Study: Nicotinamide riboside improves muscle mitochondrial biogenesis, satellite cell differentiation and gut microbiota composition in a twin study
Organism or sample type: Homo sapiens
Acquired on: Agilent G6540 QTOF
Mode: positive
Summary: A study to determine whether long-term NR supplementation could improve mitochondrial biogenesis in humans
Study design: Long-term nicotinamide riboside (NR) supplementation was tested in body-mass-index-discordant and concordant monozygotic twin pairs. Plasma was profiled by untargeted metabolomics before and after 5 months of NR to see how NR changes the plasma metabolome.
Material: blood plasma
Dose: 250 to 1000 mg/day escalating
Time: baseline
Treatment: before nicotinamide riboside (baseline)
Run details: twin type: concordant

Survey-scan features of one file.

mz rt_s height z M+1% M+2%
182.058 30 2.3e4 - - -
338.181 30 1.4e4 1 21 -
165.031 30 1.2e4 - - -
424.039 30 7.9e3 - - -
406.208 30 3.0e3 - - -
514.286 30 1.6e5 1 24 5
249.134 30 5.0e4 1 13 -
655.317 30 2.0e4 1 41 -
762.412 30 1.0e4 - - -
136.112 30 8.1e3 - - -
470.260 30 5.7e3 - - -
322.185 30 5.0e3 - - -
591.316 30 3.9e3 1 45 -
563.215 30 2.9e3 - - -
266.160 31 5.0e4 - - -
547.220 31 1.2e4 1 36 -
404.127 31 6.6e3 - - -
251.185 31 5.2e3 - - -
575.314 31 4.4e3 1 40 -
354.100 31 4.1e3 - - -
285.124 31 3.7e3 - - -
301.119 32 1.1e4 - - -
284.331 32 5.0e3 - - -
433.331 32 3.0e3 - - -
346.123 32 7.1e5 1 19 5
408.043 32 1.1e4 - - -
396.224 32 6.1e3 - - -
152.071 32 6.0e3 - - -
136.076 32 5.4e3 - - -
168.103 32 5.0e3 - - -
277.097 32 4.8e3 - - -
149.071 32 4.3e3 - - -
328.111 32 3.6e3 - - -
360.102 32 2.9e3 - - -
121.088 32 2.9e3 - - -
198.057 33 7.9e4 1 10 4
195.088 33 3.2e4 - - -
289.119 33 1.8e4 - - -
211.144 33 1.1e4 - - -
307.202 33 7.4e3 - - -
246.080 33 4.6e3 - - -
193.144 33 4.3e3 - - -
205.097 33 4.0e3 - - -
630.209 33 3.7e3 - - -
599.251 33 3.3e3 - - -
212.146 33 3.2e3 - - -
378.112 34 7.5e4 1 20 7
181.026 34 2.9e4 - - -
197.129 34 1.4e4 - - -
370.207 34 9.0e3 - - -
146.064 34 8.4e3 - - -
363.217 34 6.4e3 - - -
225.064 34 5.3e3 - - -
422.101 34 7.4e4 1 22 36
597.365 34 1.5e4 1 33 -
316.113 34 7.9e3 - - -
251.140 34 2.9e3 - - -
442.162 35 1.3e4 1 26 -
114.091 35 3.1e6 1 6 -
227.176 35 3.9e5 1 12 -
478.197 35 9.4e3 1 41 -
79.054 35 7.3e3 - - -
69.070 35 6.0e3 - - -
96.081 35 5.2e3 - - -
776.538 35 4.6e3 1 64 -
237.124 35 4.3e3 - - -
214.090 36 1.3e5 1 10 5
583.256 36 8.6e4 - - -
151.099 36 2.1e4 - - -
210.222 36 7.2e3 - - -
220.146 36 5.5e3 - - -
136.076 36 4.4e3 - - -
582.247 36 3.6e3 - - -
1167.519 36 3.1e3 - - -
581.239 36 2.9e3 - - -
333.145 37 4.6e4 1 21 -
195.115 37 1.4e4 - - -
158.118 37 7.8e3 - - -
430.386 37 7.7e3 1 31 -
132.102 37 5.7e3 - - -
267.144 37 1.4e4 - - -
284.171 37 1.4e4 - - -
402.359 37 1.2e4 - - -
631.240 37 6.6e3 1 36 17
285.124 37 3.6e3 - - -
460.276 38 2.4e4 1 19 -
134.060 38 1.5e4 - - -
144.982 38 9.1e3 - - -
647.235 38 4.9e3 1 47 -
146.980 38 4.2e3 - - -
103.955 38 2.9e3 - - -
665.246 38 6.0e4 1 35 9
585.270 38 5.7e4 1 30 5
144.102 38 1.4e4 - - -
166.159 38 1.2e4 - - -
144.175 38 8.1e3 - - -
538.483 38 5.1e3 - - -
184.207 38 3.6e3 - - -
900.685 38 3.5e3 1 53 -
395.255 38 3.0e3 - - -
